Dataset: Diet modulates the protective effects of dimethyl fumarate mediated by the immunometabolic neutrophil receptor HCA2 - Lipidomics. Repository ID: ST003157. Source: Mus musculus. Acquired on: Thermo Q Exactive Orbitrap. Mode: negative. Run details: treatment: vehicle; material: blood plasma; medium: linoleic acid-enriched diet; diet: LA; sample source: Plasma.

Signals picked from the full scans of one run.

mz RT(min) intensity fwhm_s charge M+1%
1368.766 6.03 2.4e5 20 1 73
1259.714 6.03 1.8e5 11 1 67
642.497 6.03 1.8e5 11 - -
688.504 6.03 1.6e5 11 - -
1213.708 6.03 5.2e4 11 1 83
1436.755 6.03 4.8e4 17 1 75
602.447 6.07 5.8e5 13 1 39
594.393 6.07 5.6e4 18 - -
866.591 6.07 4.8e4 10 - -
536.388 6.09 3.6e5 15 1 37
806.563 6.09 1.6e5 11 1 46
655.423 6.09 1.4e5 9 1 45
778.532 6.09 1.2e5 11 1 50
490.358 6.09 9.8e4 10 - -
604.377 6.09 9.3e4 11 1 38
640.369 6.09 4.7e4 11 - -
590.447 6.12 5.7e5 10 1 38
842.557 6.12 2.5e5 14 1 45
628.424 6.12 5.9e4 9 - -
1472.812 6.12 4.2e4 11 1 96
693.520 6.15 4.2e5 11 1 42
633.499 6.15 3.1e5 11 1 39
691.458 6.15 2.1e5 15 1 43
761.508 6.15 6.2e4 11 - -
829.495 6.15 4.6e4 11 - -
686.478 6.18 5.9e5 14 1 39
814.487 6.18 2.6e5 14 1 42
848.535 6.18 2.2e5 11 1 53
950.463 6.18 1.8e5 14 1 47
1018.450 6.18 1.5e5 14 1 49
1086.437 6.18 1.0e5 14 1 63
916.523 6.18 8.8e4 9 1 66
984.510 6.18 8.7e4 9 1 60
1154.424 6.18 7.8e4 14 1 72
1052.498 6.18 6.9e4 9 1 43
1222.410 6.18 5.7e4 11 1 48
853.490 6.18 5.6e4 12 - -
806.501 6.18 4.7e4 9 - -
1290.397 6.18 4.4e4 12 - -
940.434 6.18 4.3e4 9 1 48
